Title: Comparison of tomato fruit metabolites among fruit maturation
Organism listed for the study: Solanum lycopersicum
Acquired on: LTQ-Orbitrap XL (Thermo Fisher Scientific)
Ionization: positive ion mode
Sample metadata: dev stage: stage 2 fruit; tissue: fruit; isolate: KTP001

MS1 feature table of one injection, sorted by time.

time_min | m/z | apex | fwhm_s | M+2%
2.54 | 104.047 | 3.3e4 | 13 | -
2.56 | 166.069 | 2.0e5 | 14 | -
2.56 | 199.309 | 1.8e5 | 18 | -
2.56 | 578.091 | 1.5e5 | 8 | -
2.56 | 327.119 | 1.5e5 | 10 | -
2.56 | 578.105 | 1.4e5 | 8 | -
2.56 | 578.151 | 1.1e5 | 11 | -
2.56 | 550.164 | 9.3e4 | 16 | -
2.56 | 190.037 | 8.1e4 | 20 | -
2.56 | 190.029 | 6.4e4 | 22 | -
2.56 | 369.112 | 5.8e4 | 14 | -
2.56 | 165.838 | 5.5e4 | 12 | -
2.56 | 147.041 | 5.3e4 | 14 | -
2.56 | 578.278 | 4.7e4 | 13 | -
2.56 | 504.154 | 4.4e4 | 9 | -
2.56 | 199.326 | 4.3e4 | 20 | -
2.56 | 199.301 | 4.2e4 | 21 | -
2.56 | 199.322 | 4.0e4 | 21 | -
2.59 | 382.186 | 1.3e5 | 13 | -
2.59 | 166.122 | 1.2e5 | 13 | -
2.59 | 577.905 | 1.2e5 | 12 | -
2.59 | 570.218 | 9.2e4 | 15 | -
2.59 | 192.066 | 8.5e4 | 11 | -
2.59 | 266.011 | 6.9e4 | 18 | -
2.59 | 198.511 | 5.9e4 | 26 | -
2.59 | 166.313 | 3.3e4 | 10 | -
2.61 | 199.311 | 1.8e5 | 18 | -
2.61 | 327.123 | 1.3e5 | 6 | -
2.61 | 578.185 | 1.0e5 | 10 | -
2.61 | 120.088 | 9.9e4 | 9 | -
2.61 | 103.052 | 6.6e4 | 15 | -
2.61 | 578.323 | 5.9e4 | 9 | -
2.61 | 578.006 | 4.7e4 | 9 | -
2.61 | 190.021 | 4.6e4 | 19 | -
2.61 | 794.037 | 4.6e4 | 20 | -
2.61 | 170.009 | 3.3e4 | 22 | -
2.63 | 578.207 | 6.3e4 | 9 | -
2.63 | 578.066 | 5.7e4 | 10 | -
2.63 | 138.091 | 4.8e4 | 20 | -
2.67 | 578.522 | 5.6e4 | 16 | -
2.67 | 578.392 | 4.2e4 | 21 | -
2.71 | 209.128 | 1.6e5 | 25 | -
2.71 | 199.314 | 5.6e4 | 19 | -
2.71 | 422.166 | 3.8e4 | 13 | -
2.73 | 182.081 | 4.5e4 | 71 | -
2.73 | 578.409 | 3.7e4 | 7 | -
2.75 | 262.165 | 6.9e4 | 12 | -
2.75 | 130.086 | 3.2e4 | 25 | -
2.77 | 199.097 | 1.0e5 | 14 | -
2.77 | 234.134 | 5.1e4 | 16 | -
2.77 | 215.128 | 4.6e4 | 22 | -
2.80 | 578.272 | 4.1e4 | 9 | -
2.80 | 139.531 | 3.9e4 | 12 | -
2.80 | 115.039 | 3.3e4 | 18 | -
2.82 | 130.526 | 7.7e4 | 37 | -
2.82 | 193.034 | 6.0e4 | 39 | -
2.82 | 578.334 | 3.6e4 | 15 | -
2.82 | 134.045 | 3.2e4 | 49 | -
2.85 | 342.141 | 9.0e4 | 19 | -
2.85 | 131.070 | 4.0e4 | 26 | -
2.87 | 104.107 | 4.6e4 | 43 | -
2.87 | 325.113 | 3.7e4 | 39 | -
2.87 | 578.496 | 3.7e4 | 24 | -
2.90 | 310.150 | 7.0e4 | 19 | -
2.90 | 327.107 | 6.2e4 | 14 | -
2.90 | 167.107 | 3.3e4 | 107 | -
2.92 | 280.995 | 5.0e4 | 60 | -
2.92 | 298.115 | 4.9e4 | 18 | -
2.92 | 162.076 | 3.3e4 | 67 | -
2.95 | 123.080 | 1.4e5 | 196 | -
2.95 | 350.090 | 4.0e4 | 12 | -
2.95 | 125.096 | 3.8e4 | 47 | -
2.95 | 139.112 | 3.6e4 | 186 | -
2.98 | 113.060 | 9.8e4 | 30 | -
2.98 | 175.024 | 4.3e4 | 42 | -
3.00 | 578.346 | 4.2e4 | 6 | -
3.00 | 578.261 | 3.3e4 | 9 | -
3.03 | 198.097 | 1.9e5 | 148 | -
3.03 | 210.061 | 7.1e4 | 83 | -
3.05 | 113.132 | 1.2e5 | 178 | -
3.05 | 578.111 | 3.9e4 | 13 | -
3.05 | 578.182 | 3.2e4 | 24 | -
3.08 | 578.221 | 4.2e4 | 26 | -
3.11 | 187.097 | 8.7e4 | 174 | -
3.11 | 173.117 | 3.4e4 | 43 | -
3.13 | 103.112 | 1.7e5 | 112 | -
3.13 | 380.149 | 7.3e4 | 25 | -
3.13 | 327.116 | 6.3e4 | 10 | -
3.13 | 578.373 | 3.6e4 | 10 | -
3.13 | 159.102 | 3.3e4 | 33 | -
3.16 | 100.112 | 1.2e5 | 15 | -
3.19 | 146.118 | 2.1e5 | 16 | -
3.19 | 141.091 | 1.1e5 | 147 | -
3.19 | 155.107 | 9.8e4 | 182 | -
3.19 | 327.101 | 5.6e4 | 7 | -
3.19 | 144.066 | 4.7e4 | 34 | -
3.19 | 578.248 | 3.9e4 | 15 | -
3.21 | 138.055 | 5.8e4 | 33 | -
3.21 | 199.313 | 5.7e4 | 11 | -
3.21 | 111.080 | 5.4e4 | 182 | -
3.21 | 229.143 | 4.3e4 | 97 | -
3.21 | 221.092 | 4.2e4 | 34 | -
3.21 | 100.076 | 3.5e4 | 21 | -
3.21 | 143.070 | 3.3e4 | 31 | -
3.24 | 327.106 | 6.0e4 | 10 | -
3.24 | 578.144 | 3.8e4 | 29 | -
3.24 | 125.060 | 3.5e4 | 92 | -
3.29 | 327.117 | 4.7e4 | 8 | -
3.35 | 169.086 | 2.0e5 | 247 | -
3.35 | 139.075 | 4.8e4 | 59 | -
3.35 | 578.171 | 3.8e4 | 7 | -
3.38 | 221.121 | 5.1e4 | 23 | -
3.38 | 235.176 | 4.8e4 | 16 | -
3.40 | 157.086 | 6.7e4 | 137 | -
3.40 | 327.114 | 6.7e4 | 15 | -
3.40 | 578.160 | 4.2e4 | 15 | -
3.40 | 199.305 | 3.8e4 | 18 | -
3.43 | 204.123 | 5.3e4 | 139 | -
3.43 | 109.101 | 4.8e4 | 80 | -
3.43 | 235.185 | 4.5e4 | 40 | -
3.43 | 106.992 | 4.4e4 | 135 | -
3.46 | 134.987 | 7.8e4 | 124 | -
3.46 | 359.104 | 6.8e4 | 29 | -
3.46 | 158.118 | 6.1e4 | 18 | -
3.49 | 141.959 | 1.9e5 | 188 | -
3.49 | 265.023 | 6.6e4 | 118 | -
3.49 | 578.338 | 4.0e4 | 15 | -
3.49 | 578.347 | 3.5e4 | 7 | -
3.49 | 237.187 | 3.4e4 | 23 | -
3.52 | 153.127 | 6.8e4 | 216 | -
3.52 | 129.127 | 6.1e4 | 185 | -
3.52 | 177.034 | 5.8e4 | 189 | -
3.52 | 578.361 | 3.3e4 | 26 | -
3.54 | 578.268 | 4.5e4 | 20 | -
3.54 | 578.276 | 3.3e4 | 13 | -
3.57 | 327.107 | 5.8e4 | 10 | -
3.60 | 199.309 | 6.6e4 | 20 | -
3.62 | 180.087 | 2.4e5 | 106 | -
3.62 | 584.219 | 5.2e4 | 23 | -
3.62 | 235.186 | 3.7e4 | 33 | -
3.62 | 578.420 | 3.5e4 | 20 | -
3.65 | 327.119 | 6.0e4 | 5 | -
3.65 | 196.091 | 4.7e4 | 51 | -
3.65 | 255.159 | 4.2e4 | 113 | -
3.71 | 327.123 | 6.6e4 | 28 | -
3.73 | 181.122 | 5.4e4 | 182 | -
3.73 | 109.065 | 5.0e4 | 129 | -
3.73 | 153.091 | 4.7e4 | 176 | -
3.73 | 124.039 | 4.3e4 | 54 | -
3.73 | 213.112 | 3.8e4 | 72 | -
3.73 | 578.144 | 3.6e4 | 7 | -
3.76 | 125.986 | 1.3e5 | 177 | -
3.76 | 232.154 | 5.7e4 | 177 | -
3.76 | 197.117 | 4.7e4 | 97 | -
3.79 | 199.312 | 6.7e4 | 31 | -
3.82 | 311.124 | 5.2e4 | 15 | -
3.82 | 578.230 | 3.8e4 | 15 | -
3.85 | 110.009 | 3.2e4 | 77 | -
3.88 | 578.250 | 3.5e4 | 34 | -
3.91 | 578.101 | 3.5e4 | 15 | -
3.96 | 578.124 | 4.0e4 | 14 | -
3.96 | 242.085 | 3.3e4 | 30 | -
3.99 | 436.342 | 5.7e4 | 135 | -
3.99 | 578.152 | 4.8e4 | 51 | -
4.02 | 181.086 | 5.2e4 | 29 | -
4.02 | 578.091 | 4.0e4 | 15 | -
4.02 | 306.191 | 3.4e4 | 173 | -
4.02 | 261.148 | 3.2e4 | 21 | -
4.05 | 280.049 | 3.7e4 | 24 | -
4.11 | 199.310 | 6.9e4 | 21 | -
4.13 | 130.008 | 3.2e4 | 50 | -
4.25 | 129.055 | 4.8e4 | 85 | -
4.25 | 246.170 | 4.4e4 | 101 | -
4.31 | 578.116 | 3.9e4 | 33 | -
4.31 | 578.132 | 3.3e4 | 25 | -
4.34 | 199.307 | 7.0e4 | 20 | -
4.34 | 327.116 | 6.2e4 | 26 | -
4.34 | 578.089 | 4.4e4 | 35 | -
4.34 | 271.154 | 3.5e4 | 52 | -
4.43 | 327.124 | 5.6e4 | 13 | -
4.43 | 179.070 | 4.0e4 | 167 | -
4.43 | 578.057 | 3.6e4 | 13 | -
4.43 | 241.143 | 3.2e4 | 38 | -
4.46 | 318.155 | 6.5e4 | 27 | -
4.46 | 577.968 | 4.1e4 | 14 | -
4.49 | 192.066 | 3.9e4 | 15 | -
4.52 | 181.086 | 4.4e4 | 34 | -
4.52 | 578.338 | 3.7e4 | 11 | -
4.58 | 327.115 | 5.6e4 | 9 | -
4.61 | 199.309 | 6.7e4 | 16 | -
4.61 | 239.139 | 6.3e4 | 31 | -
4.61 | 480.171 | 4.7e4 | 20 | -
4.61 | 111.044 | 4.6e4 | 271 | -
4.61 | 578.067 | 3.7e4 | 47 | -
4.61 | 578.040 | 3.4e4 | 7 | -
4.68 | 327.101 | 6.0e4 | 9 | -
4.68 | 271.154 | 3.3e4 | 18 | -
4.74 | 262.128 | 9.3e4 | 31 | -
4.74 | 578.383 | 4.2e4 | 9 | -
4.74 | 111.117 | 3.5e4 | 84 | -
4.74 | 578.346 | 3.2e4 | 15 | -
4.77 | 327.096 | 6.0e4 | 19 | -
4.80 | 135.102 | 8.6e4 | 19 | -
4.80 | 199.315 | 7.3e4 | 22 | -
4.83 | 631.198 | 2.0e5 | 17 | -
4.86 | 469.145 | 9.0e4 | 17 | -
4.86 | 230.033 | 4.0e4 | 19 | -
4.89 | 220.118 | 2.5e5 | 30 | -
4.92 | 1101.696 | 4.0e4 | 26 | -
5.02 | 204.087 | 1.9e5 | 27 | -
5.02 | 391.284 | 1.9e5 | 259 | -
5.02 | 158.081 | 8.6e4 | 22 | -
5.02 | 236.059 | 6.2e4 | 24 | -
5.02 | 578.189 | 3.8e4 | 35 | -
5.02 | 332.207 | 3.5e4 | 40 | -
5.05 | 186.076 | 6.4e4 | 24 | -
5.05 | 578.339 | 3.4e4 | 17 | -
5.16 | 332.134 | 8.4e4 | 27 | -
5.16 | 327.122 | 5.7e4 | 12 | -
5.16 | 578.244 | 3.8e4 | 25 | -
5.19 | 578.315 | 3.3e4 | 10 | -
5.22 | 103.112 | 1.4e5 | 169 | -
5.22 | 176.107 | 1.4e5 | 15 | -
5.30 | 279.159 | 4.2e4 | 23 | -
5.33 | 578.296 | 4.1e4 | 43 | -
5.33 | 261.144 | 3.7e4 | 15 | -
5.36 | 578.234 | 4.4e4 | 24 | -
5.39 | 235.185 | 4.2e4 | 19 | -
5.39 | 245.138 | 3.7e4 | 118 | -
5.39 | 578.078 | 3.5e4 | 12 | -
5.39 | 578.030 | 3.3e4 | 18 | -
5.42 | 312.130 | 1.2e5 | 23 | -
5.42 | 108.044 | 3.7e4 | 20 | -
5.42 | 283.165 | 3.2e4 | 18 | -
5.45 | 235.176 | 4.9e4 | 29 | -
5.45 | 107.070 | 3.5e4 | 77 | -
5.47 | 167.013 | 4.1e4 | 368 | -
5.52 | 298.176 | 1.1e5 | 17 | -
5.52 | 578.124 | 4.6e4 | 38 | -
5.55 | 142.098 | 3.8e4 | 19 | -
5.57 | 578.176 | 4.4e4 | 17 | -
5.57 | 198.506 | 3.5e4 | 22 | -
5.57 | 578.136 | 3.4e4 | 24 | -
5.59 | 188.067 | 2.1e5 | 6 | -
5.59 | 370.172 | 6.2e4 | 17 | -
5.59 | 327.096 | 4.8e4 | 6 | -
5.59 | 577.966 | 4.1e4 | 12 | -
5.59 | 577.920 | 3.2e4 | 12 | -
5.61 | 205.093 | 2.5e5 | 19 | -
5.61 | 188.076 | 1.8e5 | 14 | -
5.61 | 199.309 | 8.5e4 | 8 | -
5.61 | 578.209 | 4.8e4 | 14 | -
5.61 | 190.071 | 4.3e4 | 40 | -
5.61 | 266.186 | 3.9e4 | 21 | -
5.63 | 130.065 | 5.3e4 | 18 | -
5.65 | 578.050 | 6.5e4 | 10 | -
5.65 | 578.022 | 4.5e4 | 7 | -
5.65 | 577.977 | 4.3e4 | 15 | -
5.65 | 578.063 | 4.0e4 | 16 | -
5.65 | 578.191 | 4.0e4 | 19 | -
5.65 | 205.058 | 3.6e4 | 12 | -
5.67 | 327.104 | 7.2e4 | 15 | -
5.67 | 188.084 | 6.1e4 | 8 | -
5.67 | 205.080 | 5.6e4 | 16 | -
5.67 | 188.057 | 5.2e4 | 19 | -
5.67 | 608.274 | 3.8e4 | 11 | -
5.67 | 205.122 | 3.6e4 | 17 | -
5.69 | 205.105 | 1.9e5 | 9 | 72
5.69 | 205.089 | 1.7e5 | 8 | -
5.69 | 188.064 | 1.6e5 | 8 | -
5.69 | 206.094 | 1.4e5 | 10 | -
5.69 | 205.083 | 8.0e4 | 19 | -
5.69 | 205.115 | 6.2e4 | 6 | -
5.69 | 132.081 | 6.0e4 | 17 | -
5.69 | 205.077 | 5.9e4 | 16 | -
5.69 | 188.086 | 5.9e4 | 14 | -
5.69 | 190.064 | 5.8e4 | 62 | -
5.69 | 188.053 | 5.1e4 | 8 | -
5.69 | 577.996 | 4.1e4 | 33 | -
5.69 | 205.072 | 3.6e4 | 17 | -
5.69 | 114.091 | 3.4e4 | 19 | -
5.71 | 199.306 | 9.0e4 | 9 | -
5.71 | 447.134 | 4.2e4 | 17 | -
5.71 | 578.128 | 4.2e4 | 16 | -
5.71 | 199.301 | 4.1e4 | 9 | -
5.73 | 305.022 | 6.3e4 | 19 | -
5.73 | 578.170 | 5.2e4 | 13 | -
5.73 | 118.065 | 5.1e4 | 18 | -
5.73 | 578.247 | 4.1e4 | 8 | -
5.73 | 170.060 | 3.9e4 | 8 | -
5.73 | 190.031 | 3.3e4 | 50 | -
5.75 | 159.092 | 1.2e5 | 19 | -
5.75 | 327.109 | 7.2e4 | 12 | -
5.75 | 190.055 | 5.5e4 | 65 | -
5.75 | 578.075 | 5.1e4 | 13 | -
5.75 | 190.059 | 5.1e4 | 75 | -
5.75 | 289.050 | 4.8e4 | 26 | -
5.75 | 578.027 | 4.5e4 | 16 | -
5.75 | 190.042 | 4.4e4 | 51 | -
5.75 | 190.035 | 4.0e4 | 36 | -
5.77 | 188.067 | 2.4e5 | 12 | -
5.77 | 144.081 | 8.9e4 | 18 | -
5.77 | 578.142 | 3.9e4 | 16 | -
5.79 | 205.108 | 1.2e5 | 9 | -
5.79 | 199.308 | 9.0e4 | 12 | -
5.79 | 327.099 | 7.8e4 | 4 | -
5.79 | 205.112 | 6.7e4 | 8 | -
5.79 | 188.084 | 5.2e4 | 14 | -
5.79 | 578.200 | 3.2e4 | 10 | -
5.80 | 190.071 | 4.9e4 | 53 | -
5.80 | 578.152 | 4.4e4 | 51 | -
5.83 | 205.117 | 5.2e4 | 6 | -
5.83 | 188.088 | 5.0e4 | 10 | -
5.83 | 463.106 | 3.7e4 | 17 | -
5.83 | 146.053 | 3.7e4 | 28 | -
5.83 | 227.079 | 3.5e4 | 19 | -
5.83 | 578.009 | 3.2e4 | 14 | -
5.85 | 188.077 | 9.9e4 | 9 | -
5.85 | 327.121 | 6.7e4 | 5 | -
5.85 | 1314.028 | 4.3e4 | 5 | -
5.85 | 577.985 | 3.4e4 | 10 | -
5.87 | 327.126 | 6.4e4 | 5 | -
5.87 | 190.122 | 3.9e4 | 9 | -
5.87 | 578.177 | 3.3e4 | 14 | -
5.89 | 250.131 | 4.5e4 | 10 | -
5.91 | 578.216 | 4.3e4 | 15 | -
5.95 | 327.118 | 6.0e4 | 12 | -
6.02 | 384.059 | 6.3e4 | 16 | -
6.02 | 172.060 | 4.0e4 | 16 | -
6.05 | 230.033 | 5.4e4 | 16 | -
6.07 | 578.170 | 3.3e4 | 15 | -
6.13 | 436.342 | 4.9e4 | 42 | -
6.13 | 327.106 | 4.4e4 | 9 | -
6.13 | 251.143 | 4.2e4 | 22 | -
6.16 | 577.993 | 4.1e4 | 9 | -
6.16 | 163.039 | 3.7e4 | 19 | -
6.16 | 178.036 | 3.6e4 | 42 | -
6.16 | 578.020 | 3.3e4 | 12 | -
6.19 | 234.112 | 8.2e4 | 22 | -
6.19 | 346.132 | 4.6e4 | 17 | -
6.22 | 327.117 | 6.1e4 | 5 | -
6.22 | 251.132 | 3.3e4 | 7 | -
6.25 | 141.959 | 1.5e5 | 150 | -
6.25 | 267.170 | 3.9e4 | 20 | -
6.27 | 327.123 | 5.2e4 | 14 | -
6.27 | 165.167 | 5.2e4 | 16 | -
6.27 | 578.074 | 5.1e4 | 15 | -
6.27 | 578.145 | 4.0e4 | 10 | -
6.27 | 306.191 | 3.9e4 | 34 | -
6.27 | 334.222 | 3.3e4 | 41 | -
6.30 | 156.654 | 8.6e4 | 18 | -
6.33 | 329.327 | 4.0e4 | 11 | -
6.33 | 222.160 | 3.3e4 | 14 | -
6.33 | 416.373 | 3.2e4 | 36 | -
6.36 | 327.135 | 6.2e4 | 5 | -
6.36 | 148.141 | 5.7e4 | 12 | -
6.36 | 578.087 | 3.6e4 | 17 | -
6.45 | 577.922 | 4.3e4 | 17 | -
6.49 | 416.239 | 2.1e5 | 32 | -
6.49 | 578.113 | 4.0e4 | 32 | -
6.49 | 130.526 | 4.0e4 | 29 | -
6.49 | 578.061 | 3.5e4 | 30 | -
6.54 | 199.302 | 6.3e4 | 13 | -
6.54 | 327.100 | 5.7e4 | 13 | -
6.58 | 243.123 | 5.4e4 | 49 | -
6.61 | 199.303 | 7.3e4 | 41 | -
6.61 | 190.062 | 4.2e4 | 92 | -
6.61 | 190.056 | 4.1e4 | 37 | -
6.61 | 578.238 | 4.0e4 | 8 | -
6.63 | 423.205 | 4.8e4 | 21 | -
6.65 | 144.086 | 8.4e4 | 6 | -
6.65 | 144.075 | 7.9e4 | 9 | -
6.65 | 144.087 | 7.1e4 | 13 | -
6.65 | 565.276 | 6.2e4 | 14 | -
6.65 | 145.078 | 5.4e4 | 16 | -
6.65 | 190.048 | 3.7e4 | 64 | -
6.65 | 144.071 | 3.6e4 | 6 | -
6.67 | 577.964 | 3.9e4 | 14 | -
6.67 | 578.020 | 3.7e4 | 32 | -
6.67 | 144.093 | 3.4e4 | 6 | -
6.67 | 190.037 | 3.3e4 | 33 | -
6.69 | 144.078 | 1.5e5 | 9 | -
6.69 | 190.071 | 3.8e4 | 67 | -
6.69 | 144.091 | 3.8e4 | 12 | -
6.69 | 190.076 | 3.5e4 | 74 | -
6.71 | 578.184 | 4.9e4 | 5 | -
6.71 | 578.219 | 4.7e4 | 6 | -
6.73 | 551.384 | 3.7e4 | 18 | -
6.75 | 458.159 | 7.8e4 | 27 | -
6.75 | 266.158 | 7.3e4 | 19 | -
6.78 | 144.078 | 1.1e5 | 5 | -
6.78 | 225.112 | 1.0e5 | 26 | -
6.80 | 405.175 | 5.3e4 | 26 | -
6.80 | 578.108 | 3.6e4 | 11 | -
6.80 | 578.099 | 3.2e4 | 30 | -
6.82 | 207.102 | 1.0e5 | 24 | -
6.82 | 234.134 | 4.1e4 | 17 | -
6.82 | 190.043 | 3.4e4 | 37 | -
6.84 | 422.202 | 2.4e5 | 24 | -
6.84 | 318.155 | 8.4e4 | 15 | -
